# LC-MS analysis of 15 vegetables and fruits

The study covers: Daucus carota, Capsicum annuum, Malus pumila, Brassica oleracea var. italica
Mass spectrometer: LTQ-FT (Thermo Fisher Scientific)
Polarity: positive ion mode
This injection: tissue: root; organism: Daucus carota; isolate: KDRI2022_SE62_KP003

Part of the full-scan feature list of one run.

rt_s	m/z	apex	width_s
2292	385.146	7.0e4	20
2292	401.121	6.6e4	25
2296	412.217	2.5e5	15
2314	707.181	8.6e4	39
2317	454.228	7.9e4	23
2317	475.157	6.8e4	27
2328	482.259	7.4e4	24
2342	355.102	1.6e5	25
2342	372.128	7.2e4	25
2345	923.786	8.5e4	12
2345	923.118	8.3e4	12
2362	468.142	1.4e5	18
2375	446.165	1.4e5	19
2375	467.094	1.1e5	19
2375	451.120	8.5e4	19
2418	389.155	7.7e4	21
2418	370.170	7.2e4	21
2423	503.175	1.3e6	17
2423	470.158	7.6e5	18
2423	353.144	1.1e5	21
2423	520.200	7.0e4	17
2430	489.174	1.1e5	15
2438	363.164	5.5e5	20
2438	380.191	1.6e5	20
2438	482.259	1.1e5	20
2441	791.448	9.9e4	17
2446	607.201	1.2e6	20
2446	642.239	8.1e5	20
2446	663.168	2.5e5	23
2446	647.194	2.1e5	23
2446	559.180	1.1e5	20
2450	575.176	3.1e5	31
2450	610.212	1.6e5	31
2457	569.320	7.9e4	11
2462	656.218	8.6e4	17
2471	358.149	6.6e4	20
2479	471.113	1.6e5	21
2479	516.171	1.1e5	21
2479	488.140	1.1e5	21
2479	509.069	1.0e5	21
2482	482.259	1.2e5	15
2484	360.165	3.7e5	21
2484	365.120	1.2e5	21
2484	388.196	1.2e5	21
2484	343.138	8.3e4	17
2484	465.232	6.7e4	17
2487	381.094	1.5e5	21
2487	707.251	1.4e5	17
2492	805.215	6.6e4	14
2496	441.102	6.4e5	19
2496	458.129	1.4e5	19
2496	486.160	1.3e5	19
2496	479.058	1.2e5	19
2496	463.084	8.4e4	19
2505	373.112	1.2e5	24
2505	390.139	6.7e4	24
2508	482.259	9.9e4	20
2508	358.149	9.6e4	20
2519	750.150	1.6e5	17
2522	384.092	9.6e5	25
2522	412.123	1.2e5	22
2522	490.227	9.8e4	22
2522	473.201	7.5e4	22
2530	436.217	9.5e4	20
2567	369.117	8.3e4	25
2593	473.201	1.7e5	19
2597	503.190	5.7e5	16
2597	538.228	2.0e5	16
2643	385.146	6.6e4	24
2649	475.217	1.4e5	19
2649	492.243	8.9e4	19
2658	649.189	2.8e5	20
2658	633.215	2.7e5	20
2662	611.233	1.2e6	20
2662	628.260	5.6e5	20
2665	331.138	1.9e5	19
2665	366.212	7.6e4	19
2668	366.175	7.5e5	19
2668	387.105	2.2e5	19
2668	371.131	1.9e5	19
2668	719.269	1.4e5	19
2668	714.314	1.2e5	16
2668	735.243	1.1e5	19
2668	394.207	8.7e4	19
2677	444.149	7.9e4	20
2693	609.217	1.4e5	17
2693	626.244	8.3e4	17
2699	605.186	2.4e5	19
2699	640.223	9.4e4	19
2751	589.191	3.6e5	19
2751	624.228	1.9e5	19
2756	703.393	3.7e5	15
2772	609.217	3.3e5	24
2772	626.244	1.6e5	20
2772	647.173	6.8e4	20
2787	436.217	1.7e5	19
2787	457.146	1.7e5	21
2787	441.172	1.2e5	19
2789	611.232	1.4e5	19
2809	536.269	2.5e5	16
2809	501.232	1.6e5	16
2809	519.242	8.1e4	16
2809	483.222	6.8e4	16
2812	479.115	8.0e4	18
2814	443.118	1.6e5	22
2814	457.131	8.0e4	20
2875	900.375	7.3e4	12
2919	349.055	1.7e6	25
2919	546.124	1.4e6	29
2919	1074.215	4.6e5	25
2919	1057.187	2.0e5	18
2919	877.145	9.4e4	18
2919	525.066	9.4e4	29
2919	551.079	7.1e4	29
2924	607.202	1.1e5	21
2967	520.274	2.2e5	18
2967	467.227	7.5e4	18
2971	485.237	6.8e5	18
2980	587.175	8.8e4	20
3018	457.206	1.2e5	24
3036	459.222	2.2e5	17
3043	466.264	1.1e5	17
3090	786.252	1.2e5	14
3103	807.343	6.8e4	18
3148	466.264	2.5e5	22
3198	466.264	1.7e5	17
3253	501.144	1.3e5	16
3253	1136.583	7.7e4	16
3310	582.247	6.8e4	17
3338	520.274	2.9e5	18
3338	485.237	1.8e5	18
3338	467.227	9.0e4	18
3354	906.271	1.7e5	17
3552	579.149	1.6e5	26
3585	346.258	8.1e4	17
3594	566.252	2.5e5	35
3603	420.222	7.0e4	19
3630	582.247	1.0e5	19
3677	598.278	2.2e5	18
3711	566.252	6.8e5	20
3743	348.274	2.1e5	20
3743	683.469	1.9e5	16
3743	353.229	1.1e5	20
3743	295.226	9.9e4	20
3743	313.237	8.8e4	20
3743	715.406	8.3e4	20
3827	566.252	2.1e5	18
3857	316.284	1.3e5	22
3862	598.278	1.3e5	19
3901	316.284	1.1e6	17
3914	566.252	3.6e5	22
3946	230.248	7.6e4	19
3958	608.263	7.2e4	19
4012	461.159	3.1e5	21
4012	634.227	1.5e5	21
4034	318.300	6.8e4	18
4069	634.315	7.9e4	17
4154	328.284	8.1e4	17
4186	533.177	1.1e5	24
4211	634.316	1.4e5	18
4221	634.227	4.0e5	25
4221	639.182	2.1e5	34
4221	655.157	9.9e4	34
4226	461.159	3.2e5	25
4226	323.127	7.1e4	25
4231	550.257	1.8e5	24
4244	228.195	1.1e5	34
4248	485.287	9.5e4	95
4288	477.153	2.2e5	21
4319	694.400	3.1e5	19
4319	677.373	2.4e5	19
4319	659.363	1.2e5	19
4319	699.355	1.1e5	19
4319	353.268	1.1e5	19
4319	715.329	6.8e4	19
4323	497.310	6.7e4	19
4356	759.243	9.7e4	26
4362	432.238	1.6e5	34
4362	516.307	9.5e4	23
4368	790.379	9.7e5	24
4368	387.180	9.4e5	24
4368	404.206	7.8e5	29
4368	811.308	3.3e5	24
4368	425.136	1.9e5	34
4368	795.333	7.3e4	20
4371	418.222	8.5e4	39
4371	409.162	8.2e4	34
4374	249.206	2.3e5	37
4374	271.188	7.7e4	37
4403	694.399	4.6e5	16
4403	677.373	2.4e5	20
4403	353.268	1.5e5	20
4403	515.319	8.5e4	16
4407	699.355	2.5e5	18
4407	715.328	1.4e5	18
4407	613.695	6.6e4	30
4409	929.451	2.9e5	11
4409	959.667	7.6e4	27
4409	676.595	7.1e4	27
4414	253.085	2.4e7	27
4414	505.163	2.1e6	20
4414	675.750	2.3e5	34
4414	674.481	2.0e5	30
4414	750.202	2.0e5	27
4414	614.739	1.8e5	24
4414	748.639	1.8e5	16
4414	612.645	1.5e5	30
4414	967.411	9.0e4	23
4414	751.775	8.4e4	30
4414	610.567	7.5e4	30
4419	650.179	2.7e5	20
4419	747.089	1.6e5	34
4419	843.094	1.3e5	34
4419	562.949	7.8e4	19
4419	847.064	6.9e4	30
4430	516.308	1.2e5	21
4437	476.276	1.7e5	20
4437	277.179	1.4e5	23
4454	492.308	9.3e4	22
4511	476.276	9.3e5	24
4569	640.345	1.1e5	39
4574	696.416	6.9e5	22
4574	679.389	5.8e5	22
4574	661.379	2.5e5	22
4574	355.284	2.3e5	22
4574	701.371	1.9e5	26
4574	499.326	1.4e5	22
4574	717.346	1.0e5	26
4574	517.336	9.6e4	22
4583	648.243	1.3e5	23
4583	653.198	6.6e4	22
4588	518.323	3.5e5	26
4612	461.159	1.5e6	24
4612	616.217	6.2e5	24
4612	323.127	4.1e5	24
4612	921.310	2.5e5	16
4612	1059.344	1.4e5	16
4612	1214.401	1.1e5	24
4612	783.279	9.6e4	16
4631	648.244	7.1e4	19
4664	696.416	8.1e5	22
4664	679.389	4.8e5	22
4664	355.284	2.6e5	22
4664	701.371	2.5e5	30
4664	517.336	1.7e5	22
4664	717.346	1.4e5	30
4664	661.379	7.7e4	22
4668	518.323	1.8e6	26
4719	478.292	5.3e6	23
4719	955.578	5.7e5	23
4719	337.273	2.4e5	23
4719	506.324	7.5e4	23
4739	440.277	2.3e5	26
4764	485.287	1.9e5	74
4764	672.417	7.1e4	19
4771	517.185	1.1e5	20
4774	672.243	9.0e4	26
4784	461.159	9.8e4	20
4791	358.368	7.1e4	19
4797	460.283	7.0e4	26
4800	478.292	1.8e7	26
4800	955.578	3.2e6	18
4800	337.273	1.9e5	26
4800	1432.864	9.0e4	18
4800	675.749	7.3e4	30
4800	497.266	6.8e4	26
4800	677.018	6.6e4	30
4828	374.362	9.1e4	22
4832	759.243	1.1e5	25
4874	672.416	1.7e5	21
4874	677.371	9.1e4	21
4874	655.389	7.2e4	21
4881	341.250	8.0e4	573
4918	558.296	7.9e4	45
4927	520.339	1.3e7	32
4927	1039.673	2.2e6	24
4937	973.627	1.1e5	23
4941	454.292	6.0e5	22
4971	482.324	4.3e5	33
4982	622.379	6.7e4	28
5018	520.339	3.0e7	30
5018	539.314	1.0e5	34
5018	547.300	7.0e4	34
5018	1066.635	6.8e4	26
5023	1039.672	7.9e6	30
5023	542.322	1.3e5	43
5023	558.296	9.1e4	62
5023	674.482	8.2e4	41
5023	962.238	8.0e4	30
5023	806.960	7.1e4	26
5027	677.019	1.1e5	41
5027	832.624	1.0e5	34
5027	614.739	9.8e4	41
5027	750.204	9.1e4	41
5027	520.465	6.9e4	29
5027	748.643	6.7e4	37
5042	973.626	7.0e5	23
5049	454.292	5.0e6	27
5049	907.578	6.4e5	23
5081	522.282	2.4e5	36
5098	480.308	1.1e5	29
5136	498.379	1.9e5	26
5163	534.363	2.3e5	25
5163	539.319	1.1e5	25
5163	355.284	1.0e5	25
5163	555.292	9.7e4	25
5163	499.326	8.4e4	25
5196	480.308	6.0e5	33
5234	691.492	6.9e4	24
5238	727.508	5.8e6	24
5238	485.341	3.7e6	28
5238	768.535	1.9e6	24
5238	745.519	1.9e6	24
5238	709.498	1.6e6	24
5238	969.676	1.5e6	24
5238	544.378	1.4e6	28
5238	599.388	1.3e6	24
5238	526.368	1.2e6	28
5238	503.352	1.0e6	28
5238	467.331	9.3e5	28
5238	786.545	8.4e5	24
5238	671.482	7.0e5	24
5238	987.686	6.5e5	24
5238	534.364	5.7e5	24
5238	951.667	4.5e5	24
5238	617.399	4.1e5	24
5238	841.556	4.1e5	24
5238	581.377	3.3e5	24
5238	750.525	3.0e5	24
5238	508.357	3.0e5	28
5238	640.416	2.8e5	24
5238	357.221	2.8e5	28
5238	539.319	2.6e5	28
5238	712.508	2.5e5	24
5238	573.373	2.2e5	24
5238	1010.703	2.1e5	19
5238	859.568	2.0e5	24
5238	913.652	2.0e5	19
5238	797.625	1.9e5	28
5238	677.021	1.8e5	28
5238	653.473	1.7e5	24
5238	567.395	1.6e5	28
5238	398.248	1.5e5	28
5238	470.341	1.5e5	28
5238	741.494	1.5e5	24
5238	673.218	1.4e5	32
5238	614.741	1.3e5	28
5238	750.204	1.2e5	37
5238	689.492	1.2e5	28
5238	763.530	1.1e5	19
5238	748.643	1.1e5	28
5238	612.646	1.0e5	42
5238	614.397	1.0e5	28
5238	543.363	1.0e5	19
5238	1029.711	1.0e5	19
5238	804.557	1.0e5	19
5238	387.232	9.5e4	28
5238	747.085	8.8e4	32
5238	674.481	7.7e4	24
5238	613.693	7.5e4	32
5238	962.241	7.4e4	32
5238	964.824	7.2e4	32
5238	302.211	7.1e4	28
5238	517.337	7.0e4	28
5243	284.201	1.2e6	32
5243	266.190	2.5e5	32
5243	225.164	2.4e5	32
5243	325.227	1.6e5	32
5243	856.659	1.4e5	32
5243	555.293	1.2e5	32
5243	429.315	1.1e5	28
5243	671.960	9.4e4	36
5243	816.636	6.9e4	28
5243	610.564	6.9e4	32
5248	498.378	4.8e5	28
5253	496.339	9.7e5	38
5294	522.283	1.2e5	52
5370	455.300	9.8e4	28
5373	425.289	2.5e5	24
5373	506.324	1.8e5	28
5373	460.327	8.5e4	24
5373	407.279	7.1e4	30
5401	468.308	7.5e4	30
5406	534.295	8.0e4	43
5420	496.339	7.6e6	50
5427	991.671	1.9e6	40
5434	235.169	4.4e5	26
5434	352.248	2.9e5	26
5434	373.177	1.6e5	26
5434	357.204	1.5e5	26
5434	419.290	9.6e4	30
5434	217.158	9.5e4	26
5434	398.230	8.1e4	26
5434	691.418	7.9e4	26
5450	425.289	2.3e5	29
5461	1017.688	9.7e4	42
5471	522.355	8.7e5	49
5481	282.279	1.2e5	34
5528	450.285	6.8e4	23
5531	282.279	1.1e5	31
